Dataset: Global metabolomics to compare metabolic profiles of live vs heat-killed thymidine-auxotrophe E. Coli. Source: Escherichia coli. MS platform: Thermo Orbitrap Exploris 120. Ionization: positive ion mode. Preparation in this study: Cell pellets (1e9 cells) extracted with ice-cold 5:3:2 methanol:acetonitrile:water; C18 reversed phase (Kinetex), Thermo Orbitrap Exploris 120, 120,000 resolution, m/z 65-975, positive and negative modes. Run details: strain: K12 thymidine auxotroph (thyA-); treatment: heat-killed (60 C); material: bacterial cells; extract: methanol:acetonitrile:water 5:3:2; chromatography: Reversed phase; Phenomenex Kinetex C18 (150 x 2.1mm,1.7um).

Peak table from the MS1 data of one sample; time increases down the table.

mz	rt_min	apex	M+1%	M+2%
70.048	3.01	3.4e4	-	-
174.090	3.02	4.2e4	-	-
413.324	3.02	8.3e4	-	-
100.014	3.02	4.2e4	-	-
408.368	3.02	7.2e4	-	-
715.215	3.02	4.0e4	62	-
76.723	3.03	1.2e5	-	-
616.455	3.03	1.0e5	-	-
621.411	3.03	9.6e4	-	-
641.196	3.03	3.4e4	-	-
87.092	3.03	3.1e5	-	-
204.124	3.03	1.1e5	-	-
202.109	3.03	1.0e5	-	-
607.395	3.03	7.8e4	31	-
152.082	3.03	7.7e4	-	-
216.125	3.03	5.1e4	-	-
215.104	3.03	4.5e4	-	-
173.082	3.03	3.9e4	-	-
243.135	3.03	3.8e4	-	-
206.104	3.03	3.6e4	-	-
150.103	3.04	1.3e5	-	-
178.109	3.04	1.3e5	-	-
369.298	3.04	8.0e4	-	-
585.413	3.04	5.7e4	-	-
364.342	3.04	5.0e4	-	-
222.171	3.04	4.9e4	-	-
183.088	3.04	3.6e4	-	-
475.316	3.04	3.5e4	-	-
393.206	3.04	2.2e5	21	15
415.188	3.05	1.8e5	24	15
311.126	3.05	5.3e4	-	-
245.151	3.05	4.9e4	-	-
213.142	3.05	7.5e5	-	-
175.098	3.05	1.2e5	-	-
202.109	3.05	8.9e4	-	-
235.167	3.05	4.5e4	-	-
732.502	3.05	3.4e4	-	-
140.068	3.06	3.5e5	7	-
231.135	3.06	6.4e4	-	-
341.316	3.06	6.3e4	-	-
808.583	3.06	5.8e4	-	-
499.374	3.06	5.3e4	-	-
465.319	3.06	3.4e4	-	-
395.220	3.06	3.9e5	24	39
734.471	3.06	3.8e5	41	-
714.506	3.06	2.3e5	42	-
738.506	3.06	1.5e5	48	-
80.948	3.06	1.4e5	-	-
529.278	3.06	8.8e4	-	-
735.661	3.06	7.8e4	38	-
822.599	3.06	7.1e4	56	-
315.110	3.06	5.7e4	-	-
640.195	3.06	5.7e4	-	-
79.166	3.06	5.1e4	-	-
82.945	3.06	5.0e4	-	-
105.043	3.06	3.8e4	-	-
649.372	3.06	1.7e5	44	-
301.075	3.06	1.1e5	-	-
736.488	3.06	8.7e4	-	-
353.230	3.06	8.5e4	-	-
566.176	3.06	7.1e4	52	-
802.459	3.06	6.3e4	52	-
749.550	3.06	4.8e4	-	-
411.169	3.06	4.5e4	-	-
427.267	3.07	5.1e4	-	-
100.014	3.07	4.4e4	-	-
605.382	3.07	4.3e4	-	-
407.333	3.07	3.9e4	-	-
110.522	3.07	5.0e4	-	-
545.345	3.07	4.3e4	-	-
100.059	3.07	3.7e4	-	-
519.308	3.08	8.1e4	28	-
798.713	3.08	3.7e4	-	-
220.156	3.08	4.9e4	-	-
221.151	3.08	4.4e4	-	-
162.103	3.08	3.4e4	-	-
406.329	3.09	1.1e5	-	-
760.487	3.09	5.2e4	-	-
400.342	3.09	3.9e4	-	-
422.324	3.09	1.8e5	28	-
380.209	3.10	1.8e5	18	40
807.579	3.10	3.7e4	-	-
133.033	3.10	5.2e4	-	-
811.531	3.11	7.6e4	-	-
110.522	3.11	5.1e4	-	-
100.014	3.11	4.4e4	-	-
126.103	3.12	7.0e5	-	-
128.118	3.12	6.4e5	-	-
87.092	3.12	4.6e5	-	-
158.092	3.12	4.8e4	-	-
123.092	3.12	4.5e4	-	-
119.082	3.12	4.0e4	-	-
79.029	3.12	4.4e4	-	-
369.384	3.12	3.8e4	-	-
343.131	3.13	1.3e5	-	-
174.077	3.13	3.6e4	-	-
806.576	3.13	7.8e4	-	-
812.535	3.13	3.9e4	-	-
569.384	3.14	4.4e4	-	-
411.119	3.14	4.1e4	-	-
387.732	3.14	4.4e4	-	-
733.519	3.14	4.1e4	98	-
99.512	3.15	7.5e5	-	-
100.014	3.15	4.8e4	-	-
89.008	3.15	3.8e4	-	-
665.437	3.15	6.7e4	48	-
215.139	3.15	3.9e4	-	-
261.131	3.15	3.6e4	-	-
692.524	3.15	5.8e5	-	-
716.523	3.15	3.6e5	45	-
674.497	3.15	1.2e5	-	-
711.505	3.15	6.7e4	73	-
214.141	3.15	4.5e4	-	-
730.568	3.15	3.9e4	-	-
713.983	3.15	3.6e4	-	-
175.098	3.16	1.1e5	-	-
240.903	3.16	4.3e4	-	-
679.453	3.17	7.3e4	-	-
139.988	3.17	5.5e5	-	-
516.416	3.17	8.8e4	-	-
553.370	3.17	8.5e4	-	-
133.033	3.17	4.9e4	-	-
534.447	3.17	3.8e4	-	-
342.337	3.18	1.2e5	-	-
689.492	3.18	8.6e4	87	-
686.542	3.18	4.7e4	-	-
675.500	3.18	4.3e4	-	-
92.504	3.18	3.7e4	-	-
642.515	3.19	7.0e4	-	-
576.466	3.19	6.8e4	-	-
408.246	3.19	3.5e4	-	-
186.981	3.19	8.8e5	-	-
553.390	3.19	2.4e5	-	-
694.530	3.19	6.7e4	-	-
669.957	3.19	6.0e4	90	-
540.393	3.19	5.9e4	-	-
432.238	3.20	5.6e5	-	-
532.440	3.20	5.3e5	33	-
515.413	3.20	2.2e5	-	-
667.479	3.20	7.9e4	93	-
161.970	3.20	7.9e4	-	-
640.195	3.20	3.9e4	-	-
560.471	3.20	3.1e5	34	7
645.466	3.20	1.1e5	67	-
531.408	3.20	1.0e5	35	-
455.218	3.20	9.2e4	-	-
598.489	3.20	8.3e4	-	-
647.944	3.20	5.6e4	93	-
628.195	3.21	7.9e5	48	32
633.151	3.21	3.1e5	44	32
539.391	3.21	1.8e5	-	-
656.227	3.21	1.6e5	57	35
371.101	3.21	3.8e4	-	-
69.800	3.21	3.6e4	-	-
554.393	3.21	8.8e4	-	-
625.930	3.22	8.0e4	89	-
110.522	3.22	5.2e4	-	-
174.090	3.22	3.7e4	-	-
623.453	3.22	1.5e5	69	-
554.463	3.23	1.2e5	30	-
214.108	3.23	4.9e4	-	-
133.033	3.23	4.9e4	-	-
100.014	3.23	4.1e4	-	-
121.023	3.23	3.9e4	-	-
471.105	3.23	2.8e5	14	47
433.241	3.23	1.5e5	-	-
503.311	3.23	1.2e5	23	-
74.060	3.23	1.2e5	-	-
204.088	3.23	4.9e4	-	-
113.519	3.23	3.6e4	-	-
172.115	3.24	2.8e5	-	-
601.440	3.24	2.0e5	62	-
481.329	3.24	1.6e5	32	-
143.959	3.24	1.4e5	-	-
603.918	3.24	1.1e5	67	-
510.436	3.24	8.1e4	34	-
515.393	3.24	5.0e4	-	-
175.098	3.24	1.6e5	-	-
128.118	3.25	6.3e5	-	-
87.092	3.25	3.7e5	-	-
579.427	3.25	2.0e5	65	-
217.105	3.25	1.1e5	-	-
114.103	3.25	9.6e4	-	-
210.171	3.25	4.8e4	-	-
581.904	3.26	1.2e5	62	-
466.410	3.26	6.7e4	-	-
688.370	3.26	4.0e4	-	-
471.366	3.26	5.4e4	-	-
427.339	3.27	6.1e4	-	-
422.384	3.27	5.3e4	-	-
110.522	3.27	4.8e4	-	-
558.416	3.27	3.8e4	-	-
127.106	3.27	3.6e4	-	-
105.043	3.27	3.4e4	-	-
557.413	3.28	2.0e5	64	-
559.891	3.28	1.1e5	88	-
174.077	3.28	4.7e4	-	-
193.145	3.28	5.7e4	-	-
831.494	3.28	3.9e4	-	-
378.358	3.28	3.6e4	-	-
